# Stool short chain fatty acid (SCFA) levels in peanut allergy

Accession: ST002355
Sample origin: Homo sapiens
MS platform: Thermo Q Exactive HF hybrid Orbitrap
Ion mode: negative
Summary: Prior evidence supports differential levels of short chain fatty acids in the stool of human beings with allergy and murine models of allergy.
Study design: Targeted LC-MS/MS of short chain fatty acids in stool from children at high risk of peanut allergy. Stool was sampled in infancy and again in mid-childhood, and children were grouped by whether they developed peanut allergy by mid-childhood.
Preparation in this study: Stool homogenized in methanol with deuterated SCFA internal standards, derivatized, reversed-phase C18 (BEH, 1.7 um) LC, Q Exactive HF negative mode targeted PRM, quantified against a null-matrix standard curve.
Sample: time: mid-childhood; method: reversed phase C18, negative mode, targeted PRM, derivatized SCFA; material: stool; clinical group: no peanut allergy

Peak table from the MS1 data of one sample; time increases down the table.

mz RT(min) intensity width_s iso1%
285.097 10.60 5.9e3 4 -
273.924 10.60 4.9e3 9 -
207.051 10.60 4.2e3 8 -
291.201 10.60 4.1e3 10 -
184.896 10.61 4.4e3 9 -
234.158 10.61 4.0e3 23 -
369.157 10.62 1.9e4 2 23
235.990 10.62 8.5e3 5 -
174.996 10.62 5.4e3 13 -
351.089 10.62 1.1e4 4 -
372.176 10.62 8.8e3 4 -
393.850 10.62 3.7e3 3 -
196.946 10.63 9.5e3 2 -
171.831 10.63 6.2e3 5 -
270.089 10.63 2.3e4 3 21
305.119 10.63 1.7e4 3 -
364.113 10.63 1.2e4 3 -
419.112 10.63 8.3e3 2 -
290.198 10.63 5.6e3 9 -
286.097 10.63 5.2e3 3 -
227.129 10.63 2.5e4 5 15
204.937 10.63 3.8e3 3 -
495.318 10.64 9.8e3 12 37
325.288 10.65 7.4e3 5 -
433.837 10.65 4.5e3 32 -
257.857 10.65 4.2e3 2 -
445.832 10.65 4.0e3 4 -
150.934 10.65 3.7e3 4 -
297.243 10.65 6.2e3 5 -
157.872 10.65 5.6e3 3 -
391.897 10.66 4.6e3 21 -
411.894 10.66 4.3e3 7 -
397.224 10.66 4.3e3 2 -
327.859 10.66 3.7e3 7 -
243.160 10.66 1.6e4 4 -
343.159 10.66 4.8e3 18 -
329.234 10.66 4.5e3 4 -
315.058 10.66 4.4e3 2 -
199.936 10.66 4.1e3 8 -
311.133 10.67 1.5e4 13 -
